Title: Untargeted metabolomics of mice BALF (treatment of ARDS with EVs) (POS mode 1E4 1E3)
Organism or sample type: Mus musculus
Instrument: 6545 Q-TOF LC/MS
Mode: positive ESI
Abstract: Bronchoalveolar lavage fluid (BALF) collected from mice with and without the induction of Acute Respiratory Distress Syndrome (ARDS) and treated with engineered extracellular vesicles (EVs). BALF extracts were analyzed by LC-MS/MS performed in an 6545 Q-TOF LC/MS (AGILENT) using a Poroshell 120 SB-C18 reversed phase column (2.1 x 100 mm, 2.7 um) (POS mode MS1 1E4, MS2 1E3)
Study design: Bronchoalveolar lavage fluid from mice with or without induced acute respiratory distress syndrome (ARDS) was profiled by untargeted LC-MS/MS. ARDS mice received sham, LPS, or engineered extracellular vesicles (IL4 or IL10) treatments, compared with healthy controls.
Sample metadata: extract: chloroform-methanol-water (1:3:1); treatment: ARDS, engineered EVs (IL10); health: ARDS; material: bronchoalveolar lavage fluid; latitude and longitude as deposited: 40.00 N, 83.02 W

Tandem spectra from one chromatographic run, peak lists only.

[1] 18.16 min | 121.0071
59.0080 55
70.0713 26
72.9387 44
88.9536 999
88.9946 20
89.0189 46
89.0563 11
90.9926 49
91.0316 26
91.1177 15
92.8991 38
92.9350 50
92.9826 26
93.0130 53
103.0073 54
107.0229 33
116.9508 18
121.0062 935

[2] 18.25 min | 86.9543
58.9575 686
59.0082 350
68.9808 114
69.0544 140
72.0475 236
82.9620 305
86.9555 999

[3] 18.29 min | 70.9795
53.0370 295
53.0728 11
68.9564 253
70.9801 999

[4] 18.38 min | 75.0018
56.9406 14
75.0021 999

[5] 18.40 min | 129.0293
56.9419 522
68.9411 65
68.9808 181
72.9333 109
74.9494 69
76.9952 124
79.0145 189
83.0072 44
84.9591 111
85.0268 31
89.0157 24
97.0035 999
100.9323 94
100.9756 62
107.0064 72
109.0248 50
115.0111 22
127.0364 30

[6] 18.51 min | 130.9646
54.9431 16
84.9584 999
86.9712 43
98.9492 22
100.9297 111
102.9371 44
102.9977 65
128.0040 35
130.9646 464

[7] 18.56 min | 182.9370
87.9547 38
108.9621 47
118.9184 37
123.0788 82
126.8583 21
133.0224 275
136.9307 253
138.9104 45
150.9506 216
150.9985 134
151.0357 582
152.9210 47
154.9277 115
164.9441 118
164.9816 154
165.0110 46
165.0505 999
178.9195 60

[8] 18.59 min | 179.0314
56.9411 211
74.9522 169
84.9583 350
86.9547 267
102.9455 123
116.9926 221
117.0300 999
131.0097 946
132.9055 142
134.9936 205
146.9347 135
147.0034 413
147.0396 673
148.9618 266
160.9357 125
160.9714 323
161.0162 404
164.1089 352

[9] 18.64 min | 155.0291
77.0029 17
84.9583 16
95.0072 85
106.9443 10
113.9445 55
122.9291 219
123.0030 999
127.0367 11
127.0551 14
136.8807 22
137.0052 23
137.0299 17
139.9211 58
141.0109 11
155.0280 556

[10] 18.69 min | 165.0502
55.9352 122
56.9419 317
68.9815 144
72.9371 73
84.9594 76
86.9525 477
88.9686 999
100.9321 999
101.0092 81
102.9403 92
103.0137 384
104.9922 79
116.9922 80
117.0290 170
132.9025 74
132.9579 109
133.0249 101
146.9587 67

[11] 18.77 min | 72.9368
55.0525 101
55.9343 281
55.9548 19
56.1291 18
56.9631 193
59.3530 31
69.3448 23
72.9361 999

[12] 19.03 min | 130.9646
84.9597 999
84.9939 12
86.9719 103
98.9375 20
130.9647 334

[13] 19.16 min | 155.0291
62.9815 60
75.0027 111
76.9987 77
80.9918 41
84.9604 92
88.9949 53
90.9024 122
92.9928 74
94.9603 26
95.0078 999
98.9545 37
106.9530 198
118.9208 74
119.0090 78
122.9259 25
123.0037 88
124.9647 181
136.9317 257

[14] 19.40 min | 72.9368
55.4413 49
56.9637 174
58.9681 138
58.9770 24
72.9358 999

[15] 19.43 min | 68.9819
56.9652 999
56.9863 45

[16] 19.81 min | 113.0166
76.9266 34
84.9592 886
84.9945 14
89.9499 48
92.9889 84
93.0133 32
94.9396 225
95.0078 999
95.0449 10
113.0182 919

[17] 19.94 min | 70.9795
70.9402 31
70.9800 272
71.0109 29
71.0486 999
71.0876 7

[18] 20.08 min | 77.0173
56.9630 122
58.9522 42
58.9687 301
59.0480 144
67.9739 279
75.0023 999
77.0172 440

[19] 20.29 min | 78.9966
58.9655 9
60.9867 526
76.9962 127
78.9950 999

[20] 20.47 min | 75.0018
65.9858 81
75.0016 999

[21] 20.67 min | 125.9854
54.9476 56
60.9839 88
69.9308 32
75.0031 60
76.0056 76
76.9998 75
78.9213 34
79.0134 135
84.9596 999
85.0169 20
93.0092 49
93.9736 41
95.0090 144
99.0085 80
107.9264 120
108.0466 309
108.9117 90
116.9311 167

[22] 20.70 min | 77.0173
56.9894 347
58.9682 46
60.9717 256
61.0082 15
67.9753 570
68.0021 22
75.0001 721
77.0175 999

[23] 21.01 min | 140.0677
52.9977 32
54.9469 125
66.9248 45
77.0181 24
77.9690 131
92.0156 33
94.0099 19
94.9555 29
95.9695 64
96.0776 999
100.9499 190
140.0659 507

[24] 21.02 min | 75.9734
75.9452 999
75.9892 12
76.0736 307

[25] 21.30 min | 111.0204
60.9848 14
74.9311 14
75.0003 67
82.9870 12
83.0069 16
92.9382 13
92.9530 28
93.0123 999
111.0230 602

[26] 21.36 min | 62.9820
60.9869 999

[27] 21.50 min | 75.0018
74.9289 209
74.9844 194
75.0020 999
75.0423 146

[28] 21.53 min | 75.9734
75.9433 999
75.9736 343
76.0405 633
76.0744 715
76.1318 132
76.3555 102

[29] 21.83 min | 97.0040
58.9599 10
60.9751 11
68.9819 999
78.9959 103
87.9473 12
97.0024 109

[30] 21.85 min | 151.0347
60.9876 231
84.9596 119
88.9686 87
95.9273 93
103.0121 97
104.9512 71
114.9880 67
118.9168 155
118.9387 147
122.9505 168
123.0099 115
132.9024 312
132.9584 999
132.9879 205
133.0242 417
134.9449 155
134.9791 203
151.0360 666
